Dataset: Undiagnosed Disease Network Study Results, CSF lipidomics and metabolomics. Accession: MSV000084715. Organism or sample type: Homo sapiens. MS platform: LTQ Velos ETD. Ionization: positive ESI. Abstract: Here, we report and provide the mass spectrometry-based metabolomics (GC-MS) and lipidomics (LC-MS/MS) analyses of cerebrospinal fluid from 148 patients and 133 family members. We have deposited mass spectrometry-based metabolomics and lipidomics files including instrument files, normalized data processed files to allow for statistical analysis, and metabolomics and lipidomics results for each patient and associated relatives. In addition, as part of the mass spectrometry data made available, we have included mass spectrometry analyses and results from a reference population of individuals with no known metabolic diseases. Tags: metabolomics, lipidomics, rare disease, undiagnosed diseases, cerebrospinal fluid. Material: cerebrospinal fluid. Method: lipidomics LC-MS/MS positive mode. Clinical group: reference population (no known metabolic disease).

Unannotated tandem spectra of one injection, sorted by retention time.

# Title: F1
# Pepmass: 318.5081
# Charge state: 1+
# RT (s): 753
95.128 : 100; 271.959 : 12; 259.024 : 11; 300.313 : 9; 105.137 : 8; 123.164 : 8; 299.356 : 8; 301.134 : 7;
258.023 : 7; 154.986 : 7; 94.123 : 7; 232.994 : 6; 278.284 : 6; 286.215 : 5; 188.055 : 5; 172.218 : 4;
140.116 : 4; 128.130 : 4; 83.001 : 4; 189.176 : 4; 135.146 : 3

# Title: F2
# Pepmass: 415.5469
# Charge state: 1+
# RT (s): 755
115.069 : 100; 357.135 : 3; 116.062 : 2

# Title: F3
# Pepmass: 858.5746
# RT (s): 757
773.265 : 100; 800.668 : 34; 720.634 : 31; 798.591 : 29; 840.499 : 25; 797.761 : 24; 799.716 : 21; 781.584 : 18;
661.592 : 16; 774.224 : 15; 801.412 : 12; 823.076 : 11; 820.082 : 10; 742.372 : 9; 789.896 : 9; 828.235 : 9;
843.965 : 9; 839.790 : 8; 841.483 : 8; 771.894 : 8; 743.234 : 7; 640.472 : 7; 802.684 : 7; 721.723 : 6;
812.293 : 6; 770.576 : 6; 814.184 : 6; 691.024 : 6; 722.903 : 5; 699.888 : 5; 822.258 : 5; 601.586 : 5;
519.168 : 5; 821.448 : 4; 505.249 : 4; 762.368 : 4

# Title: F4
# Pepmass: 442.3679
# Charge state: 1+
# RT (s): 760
424.242 : 100; 313.278 : 89; 357.121 : 88; 382.294 : 76; 369.382 : 70; 425.315 : 60; 368.760 : 52; 384.308 : 43;
385.303 : 41; 383.181 : 34; 358.138 : 23; 316.161 : 16; 257.143 : 13; 329.324 : 11; 219.148 : 11; 400.224 : 10;
398.269 : 9; 311.339 : 9; 324.209 : 8; 406.489 : 8; 407.204 : 6; 215.244 : 6; 175.114 : 6; 386.234 : 6;
362.838 : 6; 242.235 : 6; 412.278 : 6; 209.161 : 6; 434.159 : 5; 360.295 : 4; 327.018 : 4; 270.187 : 4;
410.418 : 4; 365.344 : 4; 330.317 : 3; 232.174 : 3

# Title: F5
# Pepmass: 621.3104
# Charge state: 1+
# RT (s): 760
565.169 : 100; 621.303 : 68; 509.148 : 36; 335.117 : 19; 271.141 : 14; 241.181 : 9; 433.121 : 7; 279.056 : 5;
215.166 : 5; 453.045 : 4

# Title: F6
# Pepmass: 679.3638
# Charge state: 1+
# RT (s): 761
662.445 : 100; 661.453 : 62; 594.204 : 38; 621.076 : 30; 421.350 : 21; 619.467 : 17; 618.672 : 13; 670.412 : 6;
536.426 : 6; 565.349 : 6; 473.354 : 5; 643.635 : 5; 335.155 : 5; 359.159 : 4; 543.350 : 4; 563.208 : 4;
559.327 : 4; 519.484 : 4; 574.582 : 4; 635.785 : 4; 603.480 : 4; 595.154 : 4; 610.219 : 4; 441.155 : 4;
641.247 : 3; 623.399 : 3; 596.802 : 3; 561.274 : 3; 644.742 : 3; 373.277 : 3; 649.342 : 3; 515.233 : 3;
393.316 : 3; 567.236 : 3; 634.563 : 3; 547.393 : 3

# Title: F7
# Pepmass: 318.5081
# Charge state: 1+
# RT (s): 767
111.095 : 100; 95.089 : 69; 108.046 : 43; 286.298 : 29; 236.773 : 11; 123.949 : 10; 258.273 : 7; 194.992 : 7;
259.111 : 7; 190.186 : 6; 267.172 : 6; 156.185 : 5; 105.110 : 5; 234.050 : 5; 260.914 : 5; 233.035 : 4;
157.068 : 4; 299.785 : 4; 134.064 : 4; 150.175 : 4; 275.959 : 3

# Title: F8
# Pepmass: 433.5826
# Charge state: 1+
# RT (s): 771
133.095 : 100; 400.776 : 33; 415.498 : 12; 134.020 : 2

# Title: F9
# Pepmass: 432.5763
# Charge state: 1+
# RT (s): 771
400.467 : 100; 133.100 : 20; 401.069 : 3; 371.657 : 2

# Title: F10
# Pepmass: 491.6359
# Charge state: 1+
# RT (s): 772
371.164 : 100; 164.920 : 85; 379.193 : 71; 357.148 : 70; 378.191 : 53; 453.388 : 51; 435.124 : 43; 128.954 : 30;
111.120 : 22; 221.777 : 22; 474.193 : 22; 319.719 : 17; 439.886 : 17; 184.874 : 16; 267.089 : 16; 394.116 : 15

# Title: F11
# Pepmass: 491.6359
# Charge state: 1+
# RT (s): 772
473.330 : 100; 435.272 : 90; 453.429 : 53; 432.285 : 48; 482.851 : 44; 433.185 : 38; 431.141 : 33; 434.207 : 33;
474.394 : 30; 455.461 : 22; 402.922 : 22; 387.702 : 19; 371.215 : 16; 406.155 : 15; 407.119 : 15; 375.066 : 13;
409.309 : 12; 483.479 : 12; 403.940 : 10; 475.154 : 10; 275.722 : 10; 448.530 : 9; 225.115 : 9; 349.120 : 9;
450.333 : 8; 388.659 : 8; 436.233 : 8; 405.478 : 8; 372.354 : 7; 424.180 : 7; 357.331 : 7; 291.275 : 7;
319.097 : 6; 421.186 : 6; 449.458 : 6; 447.293 : 6

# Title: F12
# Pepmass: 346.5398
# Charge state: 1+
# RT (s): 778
260.968 : 100; 290.313 : 46; 171.191 : 41; 328.220 : 41; 149.023 : 40; 343.990 : 28; 286.217 : 28; 305.090 : 28;
332.989 : 27; 223.105 : 26; 311.333 : 20; 258.132 : 19; 132.985 : 18; 327.367 : 13; 163.124 : 10; 259.078 : 8

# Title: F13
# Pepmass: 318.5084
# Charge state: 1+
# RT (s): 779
111.150 : 100; 127.152 : 40; 108.089 : 31; 300.352 : 24; 301.110 : 23; 258.093 : 19; 286.312 : 16; 259.843 : 15;
276.240 : 15; 203.118 : 13; 124.100 : 13; 263.085 : 12; 206.175 : 11; 274.036 : 11; 283.212 : 9; 96.106 : 8;
198.126 : 7; 236.807 : 6; 168.098 : 6; 115.072 : 6; 77.112 : 6; 157.081 : 6; 100.999 : 5; 102.140 : 5

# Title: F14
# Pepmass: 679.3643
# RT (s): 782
662.472 : 100; 661.472 : 44; 594.329 : 17; 621.509 : 16; 595.080 : 11; 619.433 : 11; 643.338 : 9; 620.668 : 8;
649.459 : 8; 593.493 : 7; 660.740 : 6; 546.598 : 6; 636.111 : 5; 635.048 : 4; 611.359 : 4; 610.660 : 4;
618.486 : 4; 657.632 : 4; 647.216 : 4; 562.811 : 3; 473.266 : 3; 465.205 : 3; 579.097 : 3; 536.351 : 3;
379.261 : 3; 360.898 : 3; 603.509 : 3; 597.053 : 3; 507.413 : 3; 617.514 : 2

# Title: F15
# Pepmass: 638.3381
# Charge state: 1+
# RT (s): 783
582.246 : 100; 526.184 : 41; 581.243 : 15; 393.088 : 12; 525.182 : 11; 394.091 : 8; 337.023 : 7; 470.126 : 4;
338.028 : 4; 337.202 : 3; 469.125 : 2; 147.116 : 2; 164.922 : 2

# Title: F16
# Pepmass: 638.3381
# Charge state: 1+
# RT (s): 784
582.250 : 100; 581.277 : 16; 629.619 : 13; 621.312 : 5; 553.040 : 5; 580.320 : 4; 620.465 : 4; 553.842 : 3;
578.432 : 3; 607.007 : 2

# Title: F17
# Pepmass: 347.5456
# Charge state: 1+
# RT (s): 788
291.132 : 100; 329.346 : 46; 287.219 : 41; 263.143 : 30; 292.176 : 29; 331.231 : 20; 330.327 : 19; 287.971 : 18;
289.096 : 16; 219.188 : 15; 305.267 : 14; 151.147 : 11; 290.080 : 11; 235.152 : 10; 245.266 : 9; 306.329 : 8;
303.300 : 8; 319.235 : 7; 113.110 : 7; 153.088 : 7; 285.106 : 7; 231.253 : 7; 312.085 : 6; 311.386 : 6;
301.303 : 6; 249.205 : 6; 211.234 : 5; 274.954 : 5; 298.070 : 4; 338.785 : 4; 120.119 : 4; 243.940 : 4;
125.047 : 4; 229.195 : 4; 294.239 : 4; 284.094 : 4

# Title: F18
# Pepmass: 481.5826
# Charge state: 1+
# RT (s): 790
181.086 : 100; 449.529 : 91; 121.084 : 26; 448.667 : 18; 120.151 : 5; 182.065 : 3; 463.544 : 2

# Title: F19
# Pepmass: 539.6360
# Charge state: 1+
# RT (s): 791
505.163 : 100; 344.815 : 95; 338.382 : 94; 252.313 : 94; 456.368 : 92; 465.337 : 85; 530.941 : 85; 394.423 : 83;
174.958 : 77

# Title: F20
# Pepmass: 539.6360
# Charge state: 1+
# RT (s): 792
521.358 : 100; 481.254 : 71; 479.354 : 60; 522.292 : 45; 482.286 : 37; 453.978 : 35; 455.119 : 34; 480.251 : 31;
503.461 : 23; 465.217 : 20; 507.550 : 20; 463.530 : 19; 255.715 : 16; 437.271 : 16; 423.472 : 16; 403.225 : 15;
435.360 : 15; 506.723 : 15; 523.914 : 15; 478.690 : 13; 378.138 : 13; 257.254 : 13; 489.499 : 12; 357.213 : 12;
483.370 : 12; 353.299 : 12; 284.271 : 11; 295.322 : 11; 311.222 : 11; 476.331 : 11; 453.084 : 11; 494.884 : 10;
497.430 : 9; 513.829 : 9; 251.093 : 9; 451.198 : 9

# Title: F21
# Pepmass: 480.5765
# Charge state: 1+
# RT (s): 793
181.109 : 100; 121.087 : 77; 120.081 : 13; 180.102 : 4; 163.076 : 3

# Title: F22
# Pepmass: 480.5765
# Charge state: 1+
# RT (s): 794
448.549 : 100; 181.105 : 98; 121.096 : 25; 120.078 : 6; 180.170 : 5; 462.461 : 4

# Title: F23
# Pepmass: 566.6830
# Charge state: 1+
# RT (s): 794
311.298 : 100; 481.218 : 84; 128.955 : 78; 142.957 : 75; 161.123 : 59; 496.197 : 57; 203.851 : 55; 529.379 : 51;
456.861 : 46

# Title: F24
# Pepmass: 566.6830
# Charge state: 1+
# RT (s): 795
508.567 : 100; 507.313 : 24; 549.430 : 17; 480.999 : 14; 548.296 : 13; 510.170 : 8; 481.959 : 8; 506.020 : 7;
509.299 : 7; 531.569 : 6; 530.490 : 4; 503.052 : 4; 485.042 : 4; 535.025 : 4; 347.418 : 3; 557.666 : 3;
522.467 : 3; 438.666 : 2; 478.236 : 2; 266.904 : 2; 511.157 : 2; 550.312 : 2; 284.210 : 2; 272.286 : 2

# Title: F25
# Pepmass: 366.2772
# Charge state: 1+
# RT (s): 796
93.015 : 100; 121.040 : 73; 338.335 : 43; 229.271 : 16; 110.025 : 8; 348.149 : 6; 257.165 : 4; 114.140 : 2

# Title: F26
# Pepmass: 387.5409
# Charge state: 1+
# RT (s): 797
331.125 : 100; 302.257 : 35; 328.889 : 14; 302.951 : 12; 327.102 : 10; 369.213 : 9; 255.208 : 6; 345.184 : 5;
172.126 : 5; 158.191 : 5; 243.073 : 4; 332.203 : 4; 370.198 : 3; 343.850 : 3; 259.128 : 3; 271.907 : 3;
278.227 : 3; 130.884 : 3; 317.345 : 3; 343.191 : 3; 295.334 : 3; 329.969 : 3; 245.204 : 3; 289.224 : 3;
297.266 : 2; 214.205 : 2

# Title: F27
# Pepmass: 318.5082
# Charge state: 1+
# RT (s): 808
263.106 : 100; 108.069 : 45; 95.128 : 44; 301.174 : 36; 286.216 : 34; 259.977 : 26; 223.219 : 24; 300.116 : 23;
157.200 : 20; 260.964 : 17; 258.018 : 15; 258.984 : 15; 233.002 : 12; 175.191 : 11; 239.294 : 11; 287.273 : 10;
99.117 : 10; 221.121 : 10; 275.096 : 9; 138.168 : 7; 290.270 : 6; 129.085 : 6; 167.188 : 5; 181.188 : 5;
149.071 : 5; 134.164 : 5; 135.117 : 5; 206.231 : 5; 288.256 : 5; 283.061 : 4; 96.113 : 4; 141.081 : 4

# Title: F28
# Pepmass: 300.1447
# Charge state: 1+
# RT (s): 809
283.299 : 100; 282.143 : 30; 214.962 : 14; 240.125 : 11; 168.115 : 10; 245.127 : 8; 257.093 : 7; 255.137 : 6;
265.147 : 5; 242.066 : 5; 158.116 : 5; 216.008 : 4; 200.171 : 4; 238.228 : 3; 108.092 : 3; 241.301 : 3;
263.965 : 3; 237.221 : 3; 183.134 : 2; 175.185 : 2; 259.192 : 2; 244.148 : 2; 201.069 : 2; 176.227 : 2

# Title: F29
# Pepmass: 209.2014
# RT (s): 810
149.030 : 100; 191.003 : 89; 166.987 : 53; 139.140 : 38; 153.188 : 15; 100.128 : 12; 165.157 : 5; 149.994 : 3;
191.915 : 3; 135.155 : 3; 167.923 : 3

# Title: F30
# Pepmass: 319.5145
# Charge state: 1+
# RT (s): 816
263.023 : 100; 301.210 : 16; 264.006 : 8; 287.282 : 7; 302.221 : 5; 151.132 : 3; 278.071 : 3; 277.297 : 2;
260.082 : 2; 236.998 : 2
